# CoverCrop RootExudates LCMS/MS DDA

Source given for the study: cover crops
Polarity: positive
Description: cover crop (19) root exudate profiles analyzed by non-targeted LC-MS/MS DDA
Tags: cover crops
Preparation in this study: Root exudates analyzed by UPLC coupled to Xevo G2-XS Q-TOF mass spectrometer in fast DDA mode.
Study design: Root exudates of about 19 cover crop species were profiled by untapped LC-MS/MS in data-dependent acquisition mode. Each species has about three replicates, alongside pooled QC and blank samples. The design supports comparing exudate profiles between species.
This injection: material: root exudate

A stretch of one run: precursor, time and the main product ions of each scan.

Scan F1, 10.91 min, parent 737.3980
102.073 1.1; 176.071 0.7
327.236 0.8; 351.215 0.8
389.247 1.0; 402.347 2.7
415.246 0.9; 495.310 1.2
511.299 0.8; 543.361 0.8
556.298 1.1; 556.323 0.8
569.082 0.9; 577.205 0.8
619.335 0.9; 651.418 0.9
653.914 0.8; 656.656 1.0
684.408 0.9; 704.941 0.8
731.223 0.7; 737.405 100.0

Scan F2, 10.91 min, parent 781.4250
159.961 0.8; 236.165 0.5
243.122 0.5; 275.109 0.8
303.040 0.6; 371.254 0.6
385.194 1.2; 429.039 0.6
474.455 1.1; 491.361 0.7
552.859 0.6; 698.887 0.5
724.301 0.5; 738.975 0.5
758.804 0.5; 772.893 0.5
781.432 100.0

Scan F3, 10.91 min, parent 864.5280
87.047 7.1; 117.090 8.1
133.080 9.0; 133.089 18.6
175.087 5.0; 175.098 5.6
175.108 4.8; 177.109 9.1
223.099 5.0; 225.134 9.8
266.144 5.2; 318.213 10.0
327.190 10.9; 392.691 4.8
397.251 5.4; 415.239 10.4
415.734 5.4; 572.920 4.4
593.340 4.6; 611.361 4.4
639.375 5.2; 639.392 5.6
663.344 4.4; 712.190 17.3
743.455 22.5; 744.418 7.5
744.465 18.0; 783.009 9.8
801.266 4.6; 824.305 4.6
830.361 4.6; 847.488 7.7
847.516 5.6; 847.542 4.6
848.511 19.8; 864.530 100.0

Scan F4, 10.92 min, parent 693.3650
132.045 61.3; 136.086 61.3
142.170 61.3; 175.135 100.0
195.136 58.0; 199.099 58.0
214.113 64.5; 279.153 61.3
301.885 71.0; 302.049 61.3
306.251 64.5; 306.977 64.5
327.205 90.3; 339.251 58.0
362.116 83.9; 448.040 93.5
473.735 58.0; 473.823 90.3
631.262 77.4; 634.939 74.2
668.354 64.5

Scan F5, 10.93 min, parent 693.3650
89.058 29.5; 140.076 39.3
146.092 52.5; 184.075 29.5
253.169 36.1; 336.249 31.2
372.251 37.7; 374.195 31.2
379.215 31.2; 385.169 34.4
394.857 62.3; 403.158 41.0
414.940 39.3; 435.051 45.9
435.156 45.9; 461.697 29.5
478.307 100.0; 483.284 47.5
511.405 29.5; 521.325 31.2
532.179 32.8; 538.979 49.2
602.421 34.4; 609.411 36.1
617.797 39.3; 624.318 32.8
644.138 42.6; 645.357 39.3
647.222 32.8; 675.395 37.7

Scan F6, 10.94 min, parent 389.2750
81.073 40.9; 117.959 81.8
133.094 75.0; 152.085 45.4
167.001 47.7; 174.097 59.1
237.086 45.4; 242.122 52.3
275.123 50.0; 284.077 45.4
289.807 40.9; 307.208 45.4
331.256 40.9; 332.276 52.3
334.198 63.6; 344.294 40.9
348.241 100.0; 352.273 50.0
371.307 77.3

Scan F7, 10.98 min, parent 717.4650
308.863 47.4; 310.859 52.6
361.200 47.4; 371.236 55.2
374.314 92.1; 377.216 52.6
385.184 52.6; 404.969 57.9
419.117 71.0; 437.260 63.2
461.915 50.0; 505.709 57.9
539.282 55.2; 578.508 47.4
584.662 63.2; 588.521 52.6
608.240 47.4; 629.390 55.2
651.034 81.6; 659.916 100.0
671.384 57.9; 675.419 94.7

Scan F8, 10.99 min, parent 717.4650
117.099 86.9; 118.099 76.1
175.137 47.8; 177.122 54.3
223.074 39.1; 278.168 43.5
355.278 50.0; 443.142 60.9
551.141 39.1; 565.306 45.7
575.013 41.3; 609.236 39.1
618.633 50.0; 640.155 39.1
649.444 39.1; 658.378 45.7
677.420 100.0; 678.400 54.3
690.470 43.5; 696.470 63.0

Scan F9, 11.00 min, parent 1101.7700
158.977 81.0; 559.683 100.0
584.384 56.7; 761.464 75.7
785.626 48.6; 807.631 51.3
928.164 75.7; 938.280 48.6
1001.804 48.6; 1011.019 51.3
1078.779 83.7

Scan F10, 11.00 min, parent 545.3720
137.065 43.0; 161.136 20.3
174.066 17.9; 242.053 38.1
252.995 15.4; 275.028 29.2
326.216 16.2; 328.253 15.4
330.133 19.5; 333.180 16.2
357.841 39.8; 367.893 26.8
373.250 17.0; 383.202 16.2
399.168 15.4; 422.750 16.2
444.210 14.6; 464.828 17.0
504.238 16.2; 505.013 22.7
505.240 16.2; 505.310 35.7
516.825 17.0; 545.370 100.0

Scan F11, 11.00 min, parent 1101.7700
255.047 5.4; 264.325 7.6
284.006 5.4; 637.522 10.6
643.657 5.2; 783.243 5.4
860.523 6.5; 944.708 12.3
992.876 20.2; 1047.375 5.4
1094.717 4.9; 1097.471 6.0
1101.769 100.0

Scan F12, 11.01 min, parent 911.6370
353.302 7.0; 474.188 5.5
529.805 6.8; 552.313 4.7
601.104 5.7; 628.406 4.7
640.648 5.2; 670.937 6.8
682.995 5.5; 709.262 5.5
715.223 8.6; 736.279 5.5
778.150 8.9; 831.470 6.3
852.617 9.9; 874.406 7.6
888.466 4.7; 906.969 5.0
911.632 100.0
